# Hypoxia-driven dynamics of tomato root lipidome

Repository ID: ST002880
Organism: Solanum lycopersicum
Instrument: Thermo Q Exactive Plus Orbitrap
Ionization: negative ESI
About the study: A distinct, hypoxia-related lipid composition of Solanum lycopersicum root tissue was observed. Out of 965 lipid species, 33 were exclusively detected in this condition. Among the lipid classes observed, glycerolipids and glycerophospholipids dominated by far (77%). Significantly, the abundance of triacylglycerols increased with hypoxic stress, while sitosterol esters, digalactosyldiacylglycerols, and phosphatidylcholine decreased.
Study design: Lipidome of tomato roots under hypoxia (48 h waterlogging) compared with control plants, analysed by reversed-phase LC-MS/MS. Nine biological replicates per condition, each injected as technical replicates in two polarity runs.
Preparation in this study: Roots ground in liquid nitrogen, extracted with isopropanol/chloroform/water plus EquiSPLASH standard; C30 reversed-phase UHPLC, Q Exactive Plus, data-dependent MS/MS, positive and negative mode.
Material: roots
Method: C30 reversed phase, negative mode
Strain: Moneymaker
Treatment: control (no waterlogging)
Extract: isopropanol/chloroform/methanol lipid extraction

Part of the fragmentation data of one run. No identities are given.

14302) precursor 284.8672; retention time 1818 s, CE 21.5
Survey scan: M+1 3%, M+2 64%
Tall	252.8769
Medium	70.9391, 112.9843, 158.8894
Short	50.0440, 115.0008, 146.1601, 160.2080, 216.7717, 284.8674

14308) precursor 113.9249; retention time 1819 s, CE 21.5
Tall	68.9942, 69.9976, 113.9247
Medium	59.0487
Short	57.0330, 62.9210, 97.9300, 111.0504

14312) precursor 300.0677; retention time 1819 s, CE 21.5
Tall	112.9842, 255.9293
Medium	68.9942, 187.9413, 211.9391, 243.9283, 263.8900
Short	64.9400, 93.0794, 118.9223, 144.9222, 231.9301, 243.9053, 254.9214, 261.8922

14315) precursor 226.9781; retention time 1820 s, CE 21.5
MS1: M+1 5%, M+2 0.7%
Tall	112.9842
Medium	68.9942

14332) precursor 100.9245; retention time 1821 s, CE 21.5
Tall	100.9245
Short	63.0760

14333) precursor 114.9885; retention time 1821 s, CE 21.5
Tall	68.9942, 97.9299, 99.9243
Medium	56.9229, 71.0123, 91.9526, 100.0342, 100.8675, 114.9882

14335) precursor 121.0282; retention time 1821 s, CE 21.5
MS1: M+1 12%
Tall	70.0505, 121.0281
Short	78.5718

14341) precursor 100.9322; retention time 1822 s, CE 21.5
Tall	99.9243, 100.9245, 100.9321, 100.9446

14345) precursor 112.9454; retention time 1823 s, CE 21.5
Tall	68.9942
Short	59.0487

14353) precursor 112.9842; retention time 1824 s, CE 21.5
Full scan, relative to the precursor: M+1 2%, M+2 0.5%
Tall	68.9942
Medium	112.9842
Short	59.0487

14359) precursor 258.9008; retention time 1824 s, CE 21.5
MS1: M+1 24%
Tall	164.8883, 200.8582
Short	73.0201, 99.9242, 226.8101

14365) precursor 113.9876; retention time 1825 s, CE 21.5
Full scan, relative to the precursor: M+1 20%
Tall	68.9942, 69.9976
Medium	113.9876
Short	57.0329, 59.0487, 97.9297

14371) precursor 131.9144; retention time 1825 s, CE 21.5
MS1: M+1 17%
Tall	115.9193
Medium	70.7270, 99.9243
Short	53.0955, 55.4144, 82.9060, 89.8008

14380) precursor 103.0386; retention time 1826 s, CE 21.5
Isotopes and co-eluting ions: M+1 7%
Tall	57.0331
Medium	59.0487, 61.9867, 81.9260, 103.0390

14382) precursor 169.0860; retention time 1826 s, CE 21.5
Tall	125.0958, 134.8935, 169.0862
Medium	71.0485, 92.8872, 134.8637

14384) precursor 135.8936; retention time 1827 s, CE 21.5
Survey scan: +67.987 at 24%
Tall	69.0112, 69.0155, 135.8936

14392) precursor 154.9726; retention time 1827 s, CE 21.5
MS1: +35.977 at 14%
Tall	60.9856, 112.9842
Medium	58.9899, 68.9942
Short	57.0332, 101.0368, 111.0437, 129.0421, 141.1219

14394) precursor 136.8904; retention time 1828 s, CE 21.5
Tall	136.8905
Medium	93.0332, 93.0443
Short	107.1400

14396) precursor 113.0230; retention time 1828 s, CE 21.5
Tall	68.9942
Short	59.0487

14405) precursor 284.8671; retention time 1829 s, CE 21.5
Tall	252.8768
Medium	70.9392, 112.9842, 158.8894
Short	63.0153, 138.0010, 252.8566, 252.9036, 260.9336, 284.8673

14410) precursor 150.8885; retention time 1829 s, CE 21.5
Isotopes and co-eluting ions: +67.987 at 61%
Tall	118.8984, 150.8880
Medium	93.0330, 107.0489

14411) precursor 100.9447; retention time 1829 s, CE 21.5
Tall	100.9446
Short	50.9440, 52.9911, 64.9851

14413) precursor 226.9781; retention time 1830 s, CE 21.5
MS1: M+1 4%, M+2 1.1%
Tall	112.9842
Medium	68.9942

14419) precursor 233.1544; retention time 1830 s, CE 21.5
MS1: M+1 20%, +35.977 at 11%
Tall	138.9988, 233.1543
Medium	112.9843, 188.9414, 200.9397, 201.9404
Short	83.0488, 137.0033, 138.8969, 144.9505, 159.8929, 176.9403, 189.9405, 201.8796

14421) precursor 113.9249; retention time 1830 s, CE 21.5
Tall	68.9942, 69.9976, 113.9250
Short	57.0331, 59.0487, 64.9185, 82.8671, 97.9298

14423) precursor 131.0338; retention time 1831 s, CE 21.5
Tall	60.9031, 87.0435, 99.9244, 113.9249, 125.9480, 131.0330

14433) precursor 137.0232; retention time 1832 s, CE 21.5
Tall	93.0330, 93.0444, 108.0202, 137.0232

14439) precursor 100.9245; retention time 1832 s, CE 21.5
Tall	100.9245
Short	66.9827

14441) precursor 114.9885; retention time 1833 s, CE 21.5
Tall	68.9942, 99.9242
Medium	55.9427, 71.0124, 97.9298, 114.9882

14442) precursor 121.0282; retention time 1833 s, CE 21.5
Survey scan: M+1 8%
Tall	121.0281
Short	65.9914, 88.0373

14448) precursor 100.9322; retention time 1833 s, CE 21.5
Tall	99.9243, 100.9244, 100.9321, 100.9445
Short	101.0229

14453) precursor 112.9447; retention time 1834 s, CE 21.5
Tall	68.9942
Short	59.0487

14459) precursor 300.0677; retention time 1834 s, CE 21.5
Tall	112.9842, 255.9287
Medium	211.9395, 243.9284, 254.9219, 263.8902
Short	68.9943, 96.9857, 115.9193, 118.9229, 187.9412, 212.9117, 231.9317, 261.8923, 283.8205

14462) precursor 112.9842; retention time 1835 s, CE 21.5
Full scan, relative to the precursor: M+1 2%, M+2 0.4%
Tall	68.9942
Medium	112.9843
Short	59.0488

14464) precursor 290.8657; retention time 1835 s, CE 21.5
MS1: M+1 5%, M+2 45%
Tall	258.8757
Medium	164.8878
Short	76.9658, 112.9841, 144.8418, 233.0053, 258.8352, 290.8653

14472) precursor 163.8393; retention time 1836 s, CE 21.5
Tall	163.8392
Medium	118.9230
Short	52.9345

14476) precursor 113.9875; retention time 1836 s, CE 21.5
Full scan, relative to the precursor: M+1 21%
Tall	68.9942, 69.9976
Medium	113.9876
Short	57.0331, 59.0486, 69.0475, 97.9297

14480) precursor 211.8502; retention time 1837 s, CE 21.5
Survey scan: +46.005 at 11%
Tall	179.8584, 180.8582
Medium	118.9228, 211.8485
Short	174.8807, 176.8801, 179.8361

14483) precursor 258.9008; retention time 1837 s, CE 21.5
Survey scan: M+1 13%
Tall	164.8881, 200.8582
Medium	226.8070
Short	222.8382

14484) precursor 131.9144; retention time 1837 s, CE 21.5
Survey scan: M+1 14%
Tall	115.9193
Medium	99.9243
Short	100.9324, 110.0841
